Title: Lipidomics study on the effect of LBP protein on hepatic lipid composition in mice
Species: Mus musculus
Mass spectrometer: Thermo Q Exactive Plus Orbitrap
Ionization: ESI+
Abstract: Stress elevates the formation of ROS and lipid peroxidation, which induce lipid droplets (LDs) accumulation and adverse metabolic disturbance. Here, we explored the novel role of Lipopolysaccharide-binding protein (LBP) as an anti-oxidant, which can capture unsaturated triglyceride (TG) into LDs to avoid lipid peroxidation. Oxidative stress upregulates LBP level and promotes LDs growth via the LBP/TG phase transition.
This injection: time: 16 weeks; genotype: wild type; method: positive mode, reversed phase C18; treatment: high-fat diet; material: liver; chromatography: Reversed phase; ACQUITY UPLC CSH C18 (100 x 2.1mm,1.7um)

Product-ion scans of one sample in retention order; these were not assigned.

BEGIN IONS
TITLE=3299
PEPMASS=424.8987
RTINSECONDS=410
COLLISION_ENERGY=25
399.992 8
299.835 8
288.923 95
239.150 23
220.935 100
168.035 9
133.086 10
96.856 9
90.978 59
89.061 22
82.964 8
END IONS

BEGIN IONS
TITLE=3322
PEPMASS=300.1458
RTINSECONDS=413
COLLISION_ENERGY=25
300.146 100
265.216 2
265.180 2
258.179 3
234.962 2
216.952 3
169.987 3
133.087 3
120.099 2
110.917 3
89.061 2
75.969 2
END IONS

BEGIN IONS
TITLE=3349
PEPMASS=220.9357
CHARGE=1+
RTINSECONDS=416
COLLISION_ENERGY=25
90.978 100
END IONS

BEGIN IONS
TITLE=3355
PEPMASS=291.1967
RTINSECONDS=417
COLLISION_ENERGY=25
291.195 64
273.186 17
263.203 6
245.190 9
222.939 15
222.880 7
179.108 6
175.904 6
165.093 7
164.922 16
161.018 6
159.029 100
90.978 9
END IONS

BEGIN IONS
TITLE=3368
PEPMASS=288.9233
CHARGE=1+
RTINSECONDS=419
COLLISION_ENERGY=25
220.936 52
90.978 100
END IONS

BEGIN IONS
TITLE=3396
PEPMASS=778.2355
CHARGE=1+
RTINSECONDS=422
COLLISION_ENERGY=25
371.104 26
361.029 48
360.031 29
359.030 47
357.070 92
356.073 61
355.072 100
301.061 30
300.065 26
299.062 59
285.013 32
223.065 33
184.074 95
91.058 28
END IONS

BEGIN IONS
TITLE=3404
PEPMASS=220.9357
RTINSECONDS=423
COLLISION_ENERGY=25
203.144 3
90.978 100
END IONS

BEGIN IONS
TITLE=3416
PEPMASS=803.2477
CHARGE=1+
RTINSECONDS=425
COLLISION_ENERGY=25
184.074 100
86.097 5
END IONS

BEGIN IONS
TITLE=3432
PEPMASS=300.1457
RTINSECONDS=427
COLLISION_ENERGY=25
300.146 100
283.190 2
265.180 3
190.946 2
169.986 3
133.087 3
89.060 3
END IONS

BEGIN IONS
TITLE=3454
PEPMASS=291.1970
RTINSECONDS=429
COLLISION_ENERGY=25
291.195 67
273.185 23
263.200 9
255.175 7
245.190 8
222.881 9
193.122 6
170.089 8
165.091 8
164.921 28
159.029 100
123.081 9
112.958 7
90.978 15
END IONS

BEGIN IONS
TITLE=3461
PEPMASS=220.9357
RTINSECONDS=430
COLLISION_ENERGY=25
175.113 3
90.978 100
END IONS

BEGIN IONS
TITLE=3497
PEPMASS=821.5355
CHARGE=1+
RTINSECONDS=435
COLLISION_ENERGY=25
762.479 5
638.489 9
385.275 34
339.291 100
339.243 3
185.078 5
184.074 33
135.118 3
121.102 4
95.086 5
93.071 4
91.055 3
81.071 4
79.055 4
END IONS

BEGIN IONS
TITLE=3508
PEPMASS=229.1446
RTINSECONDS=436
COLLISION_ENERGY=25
229.144 78
187.097 10
173.118 35
165.092 10
155.107 16
151.076 14
147.117 9
137.097 9
137.061 22
123.082 15
109.102 100
109.066 10
95.086 13
81.071 10
END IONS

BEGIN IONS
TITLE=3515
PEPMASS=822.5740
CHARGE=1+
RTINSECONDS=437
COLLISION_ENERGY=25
804.557 8
639.495 3
386.277 3
385.275 4
340.294 9
339.291 11
184.074 100
86.097 6
END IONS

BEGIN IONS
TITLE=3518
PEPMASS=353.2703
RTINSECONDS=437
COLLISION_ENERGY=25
353.274 100
306.910 21
281.170 23
279.234 44
217.082 23
173.133 22
153.127 19
135.118 29
121.102 34
109.103 38
95.086 66
90.978 58
81.071 30
80.949 25
END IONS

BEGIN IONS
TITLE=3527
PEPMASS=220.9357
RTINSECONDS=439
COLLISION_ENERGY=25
203.107 3
175.112 3
90.978 100
END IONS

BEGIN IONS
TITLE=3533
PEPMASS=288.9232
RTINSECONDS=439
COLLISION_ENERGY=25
220.935 52
90.978 100
END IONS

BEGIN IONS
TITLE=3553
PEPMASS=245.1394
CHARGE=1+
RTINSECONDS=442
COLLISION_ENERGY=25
245.138 100
227.128 12
189.113 84
171.103 22
139.076 12
135.080 11
133.102 10
125.097 81
111.081 12
111.046 10
107.086 17
97.102 51
93.071 13
83.086 20
END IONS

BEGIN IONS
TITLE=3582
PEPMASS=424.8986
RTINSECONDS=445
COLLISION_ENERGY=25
288.923 64
241.258 8
239.150 25
228.781 16
220.935 100
195.027 7
133.086 9
119.143 7
90.978 65
89.061 11
END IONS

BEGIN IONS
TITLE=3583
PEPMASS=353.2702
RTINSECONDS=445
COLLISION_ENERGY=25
353.274 100
279.231 34
261.220 27
243.213 26
217.082 33
164.921 31
135.118 28
123.118 30
121.102 38
109.102 40
95.087 51
90.978 31
81.071 49
80.949 35
END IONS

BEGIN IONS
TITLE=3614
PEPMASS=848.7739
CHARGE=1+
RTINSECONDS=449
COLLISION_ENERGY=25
789.518 11
665.508 17
595.368 8
577.520 20
575.503 35
555.457 9
549.488 19
502.511 8
330.075 8
328.058 7
269.291 7
256.118 7
184.074 100
182.070 9
END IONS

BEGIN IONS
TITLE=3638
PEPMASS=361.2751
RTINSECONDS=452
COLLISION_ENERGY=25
361.274 100
296.937 62
278.925 57
203.180 43
133.102 46
129.055 38
129.019 45
119.086 55
107.086 48
105.071 53
95.086 38
93.071 44
91.055 51
81.071 57
END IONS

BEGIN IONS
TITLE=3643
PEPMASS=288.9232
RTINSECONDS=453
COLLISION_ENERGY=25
220.935 53
90.977 100
END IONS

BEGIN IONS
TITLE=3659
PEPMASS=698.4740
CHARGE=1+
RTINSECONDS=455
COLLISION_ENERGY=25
647.835 3
639.459 22
515.466 17
88.113 100
END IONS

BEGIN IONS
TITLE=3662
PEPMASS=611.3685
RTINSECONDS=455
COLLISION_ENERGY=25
611.364 12
555.305 44
499.241 100
443.178 14
419.999 4
356.071 35
355.072 25
300.063 6
299.063 8
286.012 5
285.010 7
240.096 6
239.096 9
91.058 4
END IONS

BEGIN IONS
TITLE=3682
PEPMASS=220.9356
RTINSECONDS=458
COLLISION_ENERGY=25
203.107 3
175.112 3
90.978 100
END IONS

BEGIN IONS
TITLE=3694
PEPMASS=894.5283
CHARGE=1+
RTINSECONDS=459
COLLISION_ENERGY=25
835.453 5
826.539 75
767.465 65
643.473 100
621.495 11
146.982 21
86.097 18
END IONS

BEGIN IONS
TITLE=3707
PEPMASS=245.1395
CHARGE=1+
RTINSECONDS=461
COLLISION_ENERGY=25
245.138 99
227.129 18
189.113 100
175.149 12
171.103 14
157.086 14
147.118 14
135.081 12
133.103 12
125.097 65
107.086 14
97.102 35
83.087 16
81.071 11
END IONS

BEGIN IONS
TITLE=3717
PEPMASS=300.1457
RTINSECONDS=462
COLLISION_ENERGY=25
300.146 100
283.181 2
276.174 2
265.216 2
265.182 3
264.241 2
247.172 2
205.235 1
169.986 2
155.194 2
98.068 2
89.060 3
END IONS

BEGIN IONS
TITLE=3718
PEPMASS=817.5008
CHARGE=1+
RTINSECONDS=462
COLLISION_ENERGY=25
817.500 100
481.232 6
479.219 6
463.222 5
461.205 5
184.075 2
176.992 2
166.099 1
END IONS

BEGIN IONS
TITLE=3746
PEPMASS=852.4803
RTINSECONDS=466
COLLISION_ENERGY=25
852.478 21
765.447 100
579.541 5
578.525 7
577.526 3
551.505 4
509.205 14
437.206 9
184.074 4
85.047 3
END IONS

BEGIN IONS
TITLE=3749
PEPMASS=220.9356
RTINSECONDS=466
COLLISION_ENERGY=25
203.108 3
90.977 100
END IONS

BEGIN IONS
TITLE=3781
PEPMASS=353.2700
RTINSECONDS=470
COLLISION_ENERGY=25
353.274 100
326.684 15
279.233 32
275.202 15
217.083 17
137.133 16
135.117 19
123.118 32
121.102 26
109.102 31
95.086 36
81.071 34
END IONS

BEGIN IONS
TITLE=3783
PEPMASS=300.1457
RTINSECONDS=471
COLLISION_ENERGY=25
300.146 100
283.182 2
265.216 3
265.181 3
225.283 1
169.988 2
112.047 2
89.060 2
75.034 2
END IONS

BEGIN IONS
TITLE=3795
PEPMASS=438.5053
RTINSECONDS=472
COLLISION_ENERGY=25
438.505 100
239.150 2
133.087 1
89.060 1
END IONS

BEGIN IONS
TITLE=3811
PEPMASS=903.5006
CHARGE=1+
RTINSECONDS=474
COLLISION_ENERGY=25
903.501 79
485.205 3
305.002 5
286.991 100
END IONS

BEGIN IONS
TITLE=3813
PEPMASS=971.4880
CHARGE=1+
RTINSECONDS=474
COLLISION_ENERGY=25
903.500 100
639.494 3
308.972 6
305.001 4
286.991 67
END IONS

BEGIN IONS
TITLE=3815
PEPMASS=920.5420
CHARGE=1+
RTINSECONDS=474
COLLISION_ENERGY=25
852.553 74
793.480 53
669.488 100
647.502 7
550.332 4
303.970 3
302.965 15
146.982 18
86.097 12
END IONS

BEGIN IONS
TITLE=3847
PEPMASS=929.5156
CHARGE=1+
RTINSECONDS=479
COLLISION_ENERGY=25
929.515 86
485.206 4
305.002 4
286.991 100
268.979 3
END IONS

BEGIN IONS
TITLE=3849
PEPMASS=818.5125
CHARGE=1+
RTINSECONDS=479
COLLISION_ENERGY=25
818.511 63
759.438 100
635.446 20
597.491 5
355.072 4
230.090 4
184.074 14
162.956 65
86.097 30
END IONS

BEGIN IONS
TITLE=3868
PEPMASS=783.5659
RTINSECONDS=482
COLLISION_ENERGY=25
783.573 8
186.079 18
185.078 31
184.074 100
86.097 6
END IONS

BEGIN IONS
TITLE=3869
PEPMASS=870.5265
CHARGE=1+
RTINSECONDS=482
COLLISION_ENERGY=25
870.527 7
811.444 5
802.538 90
743.464 60
619.472 100
597.490 7
311.260 4
246.085 3
229.836 4
184.075 6
146.982 21
86.097 18
END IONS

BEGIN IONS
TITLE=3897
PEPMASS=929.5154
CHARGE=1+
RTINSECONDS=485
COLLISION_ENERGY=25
929.519 90
767.464 3
305.003 4
286.991 100
END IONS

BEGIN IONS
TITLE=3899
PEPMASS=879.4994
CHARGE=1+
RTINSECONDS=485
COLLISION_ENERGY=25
879.500 100
605.549 3
579.532 3
577.522 3
461.205 4
305.002 5
286.991 98
END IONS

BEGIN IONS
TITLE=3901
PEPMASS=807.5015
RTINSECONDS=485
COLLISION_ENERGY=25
720.468 4
622.492 23
600.509 10
209.002 6
207.999 75
185.078 14
184.074 100
125.000 3
120.967 13
110.022 3
86.097 6
END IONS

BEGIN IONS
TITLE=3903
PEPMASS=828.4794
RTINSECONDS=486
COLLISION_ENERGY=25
828.472 20
769.478 5
741.448 100
645.487 12
485.206 13
437.206 8
184.074 10
146.982 5
END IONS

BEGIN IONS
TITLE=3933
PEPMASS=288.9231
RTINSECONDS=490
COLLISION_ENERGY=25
220.935 51
90.978 100
END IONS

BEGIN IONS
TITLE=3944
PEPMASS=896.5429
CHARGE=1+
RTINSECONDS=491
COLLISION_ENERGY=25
828.555 85
769.481 51
645.488 100
623.507 7
337.275 4
146.982 25
86.097 14
END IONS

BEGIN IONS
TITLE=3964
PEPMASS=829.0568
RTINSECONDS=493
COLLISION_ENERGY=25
769.481 39
645.488 100
623.507 7
337.275 5
146.982 32
86.097 16
END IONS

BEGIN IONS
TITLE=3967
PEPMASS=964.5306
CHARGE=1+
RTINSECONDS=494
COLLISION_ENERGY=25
828.555 82
769.481 49
646.489 3
645.488 100
623.503 7
526.330 3
337.275 3
314.036 6
146.982 25
86.097 17
END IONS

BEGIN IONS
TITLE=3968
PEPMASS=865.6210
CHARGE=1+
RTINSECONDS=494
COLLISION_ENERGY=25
807.575 4
806.575 16
184.074 100
86.097 5
END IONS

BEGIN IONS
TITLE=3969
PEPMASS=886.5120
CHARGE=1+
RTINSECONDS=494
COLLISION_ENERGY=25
828.555 100
769.481 58
645.488 98
626.527 13
625.524 3
623.508 7
502.332 4
340.294 5
339.292 7
337.275 4
227.948 3
146.983 22
92.059 4
86.097 13
END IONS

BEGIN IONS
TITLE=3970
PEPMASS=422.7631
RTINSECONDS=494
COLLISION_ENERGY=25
403.248 4
384.223 5
361.206 10
343.244 4
343.196 100
337.207 9
319.197 6
228.091 3
181.026 3
163.016 4
111.130 3
86.097 17
END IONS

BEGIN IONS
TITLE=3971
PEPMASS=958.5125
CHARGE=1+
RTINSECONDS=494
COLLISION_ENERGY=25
958.516 33
890.526 100
844.517 36
828.555 61
785.445 9
769.479 39
646.489 11
645.489 83
623.504 15
610.285 20
526.333 31
502.331 36
146.983 25
86.097 23
END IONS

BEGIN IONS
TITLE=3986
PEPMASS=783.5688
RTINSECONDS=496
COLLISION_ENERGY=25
186.079 21
185.078 30
184.074 100
167.980 4
86.097 6
END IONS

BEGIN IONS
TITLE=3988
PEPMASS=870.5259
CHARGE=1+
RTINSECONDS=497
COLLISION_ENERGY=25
811.471 4
802.539 90
743.465 58
619.589 3
619.472 100
597.488 9
573.482 3
249.039 3
184.074 6
146.982 24
86.097 19
END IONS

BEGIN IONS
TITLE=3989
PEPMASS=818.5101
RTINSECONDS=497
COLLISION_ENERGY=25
759.439 7
184.074 100
162.956 4
86.097 7
END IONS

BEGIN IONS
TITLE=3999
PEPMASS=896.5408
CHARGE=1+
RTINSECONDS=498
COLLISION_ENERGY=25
828.555 88
769.481 54
645.489 100
623.505 7
337.275 5
146.982 24
92.059 3
86.097 17
END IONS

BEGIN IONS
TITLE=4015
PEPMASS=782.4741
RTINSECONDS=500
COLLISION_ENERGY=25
186.079 4
185.078 12
184.074 100
86.097 5
END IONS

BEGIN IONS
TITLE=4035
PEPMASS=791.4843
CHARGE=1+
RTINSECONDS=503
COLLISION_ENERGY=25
791.484 100
602.524 3
535.243 3
513.262 3
216.986 4
198.996 2
198.975 49
197.864 1
184.074 2
146.983 2
87.940 3
END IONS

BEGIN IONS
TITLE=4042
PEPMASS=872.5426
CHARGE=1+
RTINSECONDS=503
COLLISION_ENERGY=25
804.554 100
745.481 54
621.488 81
599.506 16
502.333 4
465.239 3
146.982 36
86.097 14
END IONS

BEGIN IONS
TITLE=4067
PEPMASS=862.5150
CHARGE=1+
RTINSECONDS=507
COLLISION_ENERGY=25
862.513 5
804.555 100
804.392 6
794.476 9
745.482 46
621.488 75
602.528 18
601.523 8
599.510 15
502.328 3
184.074 5
146.982 37
110.926 4
86.097 13
END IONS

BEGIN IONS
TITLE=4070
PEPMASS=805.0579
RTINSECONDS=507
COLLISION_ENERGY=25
745.481 49
621.488 100
599.506 21
465.240 5
184.074 6
146.982 63
86.097 21
END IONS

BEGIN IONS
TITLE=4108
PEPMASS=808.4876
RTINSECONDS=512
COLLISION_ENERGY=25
808.487 100
623.503 7
528.250 9
504.248 4
463.224 6
349.211 3
325.211 4
207.999 4
186.078 5
185.991 4
185.078 18
184.074 92
167.980 8
86.097 5
END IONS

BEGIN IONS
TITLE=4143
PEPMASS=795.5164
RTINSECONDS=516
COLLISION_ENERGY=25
736.443 9
185.077 12
184.074 100
162.956 6
86.097 6
END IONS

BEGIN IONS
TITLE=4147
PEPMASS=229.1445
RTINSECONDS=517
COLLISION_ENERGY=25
229.144 80
187.098 11
173.118 43
169.086 12
155.108 17
151.076 13
147.117 9
137.061 18
123.081 19
119.086 10
109.102 100
109.065 10
95.086 13
81.071 12
END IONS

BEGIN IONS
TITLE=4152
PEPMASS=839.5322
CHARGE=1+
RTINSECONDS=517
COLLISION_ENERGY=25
839.530 25
779.544 7
663.499 100
596.475 5
351.232 4
146.983 4
END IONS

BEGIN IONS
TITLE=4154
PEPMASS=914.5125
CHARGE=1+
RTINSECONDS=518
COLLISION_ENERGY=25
778.539 100
719.464 53
658.217 4
646.492 4
595.471 78
573.490 13
314.038 5
146.982 32
86.097 13
END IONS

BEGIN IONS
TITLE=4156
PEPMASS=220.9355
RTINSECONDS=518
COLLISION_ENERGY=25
203.108 4
90.978 100
END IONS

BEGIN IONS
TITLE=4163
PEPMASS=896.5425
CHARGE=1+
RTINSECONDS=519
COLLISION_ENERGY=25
828.554 78
769.481 61
645.488 100
623.508 11
513.240 3
146.982 20
86.096 12
END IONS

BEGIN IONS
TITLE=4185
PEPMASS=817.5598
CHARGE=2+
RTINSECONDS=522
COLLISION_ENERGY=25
1084.772 5
900.527 3
828.552 38
817.553 4
806.574 16
769.481 26
646.488 3
645.488 35
623.508 7
550.332 46
478.332 23
184.074 100
146.983 9
86.097 16
END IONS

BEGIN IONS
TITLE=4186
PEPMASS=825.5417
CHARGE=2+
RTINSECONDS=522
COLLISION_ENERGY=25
1172.763 19
1100.766 22
968.517 14
916.519 14
844.518 32
825.546 66
785.447 12
697.426 32
623.508 29
551.507 17
550.332 95
478.331 100
367.196 12
86.097 24
END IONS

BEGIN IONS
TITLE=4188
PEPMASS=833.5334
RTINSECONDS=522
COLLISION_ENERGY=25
550.331 14
478.331 7
185.078 11
184.074 100
125.000 3
86.097 9
END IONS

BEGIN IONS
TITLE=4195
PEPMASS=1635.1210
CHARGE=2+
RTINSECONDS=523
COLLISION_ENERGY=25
1635.121 4
829.557 24
828.554 100
820.589 3
770.484 13
769.480 58
646.491 15
645.488 73
623.506 7
198.090 5
146.982 11
92.059 4
86.097 16
END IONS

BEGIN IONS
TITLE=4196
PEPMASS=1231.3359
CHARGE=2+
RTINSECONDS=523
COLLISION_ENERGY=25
1634.123 3
829.558 21
828.554 100
770.484 12
769.481 62
646.491 15
645.488 85
623.507 8
146.982 15
92.059 4
86.097 15
END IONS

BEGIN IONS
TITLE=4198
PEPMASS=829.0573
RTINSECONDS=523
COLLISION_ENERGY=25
769.481 45
645.488 100
623.506 12
513.239 3
146.982 29
86.097 17
END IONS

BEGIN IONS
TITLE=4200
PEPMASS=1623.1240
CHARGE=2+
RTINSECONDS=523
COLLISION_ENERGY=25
1623.117 14
1220.841 20
1220.339 25
829.555 13
828.552 64
806.573 29
769.480 30
645.488 35
623.507 11
550.331 65
478.331 31
198.090 36
184.074 100
86.097 28
END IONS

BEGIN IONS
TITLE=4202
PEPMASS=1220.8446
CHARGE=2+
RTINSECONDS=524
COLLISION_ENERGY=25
1220.837 14
829.557 12
828.554 48
807.575 6
806.573 29
770.484 7
769.481 29
646.492 9
645.488 35
550.331 25
478.332 12
184.074 100
146.982 7
86.097 14
END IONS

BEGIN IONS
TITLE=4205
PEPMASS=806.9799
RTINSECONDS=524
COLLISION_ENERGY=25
184.074 100
86.097 4
END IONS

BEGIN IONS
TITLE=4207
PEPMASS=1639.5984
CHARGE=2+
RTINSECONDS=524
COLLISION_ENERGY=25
1639.594 6
1236.810 12
1236.308 22
833.592 8
832.585 10
807.576 8
806.573 11
623.506 6
550.332 31
478.331 16
198.090 20
184.074 100
104.108 6
86.097 16
END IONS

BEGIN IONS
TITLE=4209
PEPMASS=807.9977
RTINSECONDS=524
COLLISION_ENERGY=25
185.078 13
184.074 100
125.001 3
86.097 5
END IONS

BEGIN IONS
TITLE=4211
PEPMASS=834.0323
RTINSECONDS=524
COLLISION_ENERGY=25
550.332 3
185.077 12
184.074 100
125.001 3
86.097 6
END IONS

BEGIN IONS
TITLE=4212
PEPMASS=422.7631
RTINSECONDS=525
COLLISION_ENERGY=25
419.258 7
367.196 100
163.016 5
86.097 13
END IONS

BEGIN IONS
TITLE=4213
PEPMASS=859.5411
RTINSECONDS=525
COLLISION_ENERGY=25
844.522 35
828.557 38
785.446 16
769.482 48
645.488 100
634.285 26
623.507 29
575.209 9
550.332 33
478.332 37
367.197 11
184.074 99
146.983 24
86.097 33
END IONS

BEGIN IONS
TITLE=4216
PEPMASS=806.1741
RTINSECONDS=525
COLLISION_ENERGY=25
184.074 100
86.097 4
END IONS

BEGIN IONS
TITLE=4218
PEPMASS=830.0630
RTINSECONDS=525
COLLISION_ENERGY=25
770.484 48
769.482 5
646.491 100
645.488 16
624.510 11
146.982 32
86.097 16
END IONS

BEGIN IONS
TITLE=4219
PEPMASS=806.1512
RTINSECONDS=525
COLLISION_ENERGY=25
184.074 100
86.097 4
END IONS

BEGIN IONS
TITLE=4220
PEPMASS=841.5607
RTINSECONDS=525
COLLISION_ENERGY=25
828.559 48
795.499 47
769.483 50
671.503 100
649.518 14
645.489 100
645.389 9
550.329 33
478.331 18
260.112 6
184.075 19
146.983 46
129.070 7
86.097 42
END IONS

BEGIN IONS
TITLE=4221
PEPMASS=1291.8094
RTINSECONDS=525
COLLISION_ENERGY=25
829.556 17
828.555 64
770.481 15
769.480 58
646.493 25
645.489 100
623.507 13
550.331 12
513.240 4
478.327 8
198.090 5
184.074 19
146.983 24
86.097 25
END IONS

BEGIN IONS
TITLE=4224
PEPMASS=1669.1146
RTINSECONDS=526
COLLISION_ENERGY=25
829.558 29
828.555 93
820.591 4
770.484 18
769.481 60
647.497 4
646.491 24
645.488 100
623.508 11
550.331 6
198.090 9
184.074 16
146.983 22
86.097 22
END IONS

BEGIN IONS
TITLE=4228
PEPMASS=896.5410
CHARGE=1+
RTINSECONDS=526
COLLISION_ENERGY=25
828.555 89
769.481 63
645.488 100
623.507 19
146.982 21
86.097 15
END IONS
